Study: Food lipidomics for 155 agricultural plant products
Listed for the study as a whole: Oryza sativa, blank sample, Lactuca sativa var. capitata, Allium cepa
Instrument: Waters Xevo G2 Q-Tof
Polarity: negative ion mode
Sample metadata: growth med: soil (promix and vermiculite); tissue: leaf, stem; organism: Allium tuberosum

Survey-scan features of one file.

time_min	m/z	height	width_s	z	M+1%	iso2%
0.06	341.051	3.5e2	2	-	-	-
0.06	180.924	2.6e2	2	-	-	-
0.07	178.982	3.4e2	2	-	-	-
0.07	322.719	5.3e2	2	-	-	-
0.07	195.815	3.9e2	2	-	-	-
0.08	261.896	4.5e2	2	-	-	-
0.08	160.842	2.8e2	3	-	-	-
0.08	303.937	3.6e2	2	-	-	-
0.08	182.954	3.0e2	2	-	-	-
0.08	127.869	2.2e2	3	-	-	-
0.09	320.718	4.8e2	3	-	-	-
0.09	261.890	3.4e2	2	-	-	-
0.09	313.969	2.0e2	1	-	-	-
0.10	221.845	7.6e2	4	-	-	-
0.10	100.932	3.9e2	2	-	-	-
0.10	324.718	3.8e2	3	-	-	-
0.10	297.871	2.0e2	3	-	-	-
0.11	178.978	4.4e2	5	-	-	-
0.11	295.041	5.0e2	3	-	-	-
0.11	162.836	4.5e2	3	-	-	-
0.11	197.807	4.1e2	2	-	-	-
0.11	256.953	2.8e2	3	-	-	-
0.12	125.881	2.4e2	2	-	-	-
0.13	223.842	2.6e2	2	-	-	-
0.13	199.808	3.1e2	2	-	-	-
0.14	180.923	4.6e2	3	-	-	-
0.14	195.802	3.8e2	2	-	-	-
0.14	134.870	2.7e2	2	-	-	-
0.14	278.734	2.6e2	2	-	-	-
0.14	257.822	4.0e2	1	-	-	-
0.14	261.888	3.2e2	2	-	-	-
0.14	162.839	2.2e2	2	-	-	-
0.14	197.810	3.8e2	4	-	-	-
0.15	134.864	4.8e2	5	-	-	-
0.15	132.869	4.0e2	2	-	-	-
0.15	125.873	4.6e2	2	-	-	-
0.15	137.011	2.7e2	2	-	-	-
0.16	303.941	5.0e2	3	-	-	-
0.16	261.893	4.4e2	1	-	-	-
0.16	189.860	4.2e2	2	-	-	-
0.16	299.006	3.0e2	2	-	-	-
0.16	253.001	2.7e2	3	-	-	-
0.17	187.861	3.5e2	2	-	-	-
0.17	144.884	2.5e2	4	-	-	-
0.17	141.870	2.3e2	3	-	-	-
0.18	180.925	3.7e2	1	-	-	-
0.18	195.811	3.4e2	4	-	-	-
0.18	106.038	2.8e2	1	-	-	-
0.18	297.873	2.2e2	1	-	-	-
0.19	132.867	3.6e2	3	-	-	-
0.19	322.719	5.3e2	3	-	-	-
0.20	109.041	5.8e2	7	-	-	-
0.20	255.822	4.1e2	1	-	-	-
0.20	305.932	2.6e2	2	-	-	-
0.20	252.995	2.5e2	2	-	-	-
0.20	137.008	2.2e2	2	-	-	-
0.20	134.867	4.3e2	2	-	-	-
0.20	303.944	4.1e2	2	-	-	-
0.20	160.839	2.9e2	2	-	-	-
0.22	404.101	3.5e2	2	-	-	-
0.22	178.973	2.8e2	1	-	-	-
0.23	110.958	6.6e2	2	-	-	-
0.23	180.920	3.8e2	2	-	-	-
0.23	280.843	3.5e2	2	-	-	-
0.23	278.847	3.6e2	1	-	-	-
0.24	114.987	5.5e2	1	-	-	-
0.24	567.212	5.1e2	2	-	-	-
0.24	129.976	4.7e2	2	-	-	-
0.24	771.199	3.9e2	2	-	-	-
0.24	162.942	6.9e2	3	-	-	-
0.24	354.835	2.9e2	3	-	-	-
0.24	519.185	7.3e2	2	-	-	-
0.24	145.950	7.2e2	3	-	-	-
0.24	136.973	3.9e2	2	-	-	-
0.24	343.110	3.7e2	4	-	-	-
0.24	142.882	2.9e2	3	-	-	-
0.25	425.071	4.0e2	3	-	-	-
0.25	137.009	2.6e2	3	-	-	-
0.25	125.027	2.6e2	2	-	-	-
0.26	128.960	7.5e2	3	-	-	-
0.26	326.091	3.8e2	2	-	-	-
0.26	381.180	3.7e2	2	-	-	-
0.26	134.049	2.4e2	3	-	-	-
0.26	372.147	3.8e2	2	-	-	-
0.27	448.895	7.9e2	2	-	-	-
0.27	343.135	4.9e2	4	-	-	-
0.27	131.036	4.9e2	4	-	-	-
0.27	225.062	4.0e2	4	-	-	-
0.27	283.113	2.8e2	2	-	-	-
0.27	947.250	2.4e2	3	-	-	-
0.27	298.833	2.4e2	3	-	-	-
0.28	387.117	7.1e2	3	-	-	-
0.28	283.806	5.7e2	1	-	-	-
0.28	181.047	3.0e2	2	-	-	-
0.28	432.201	2.7e2	3	-	-	-
0.28	450.901	2.6e2	3	-	-	-
0.28	115.003	2.3e2	3	-	-	-
0.28	508.190	2.2e2	2	-	-	-
0.28	433.202	6.9e2	2	-	-	-
0.28	145.061	5.1e2	1	-	-	-
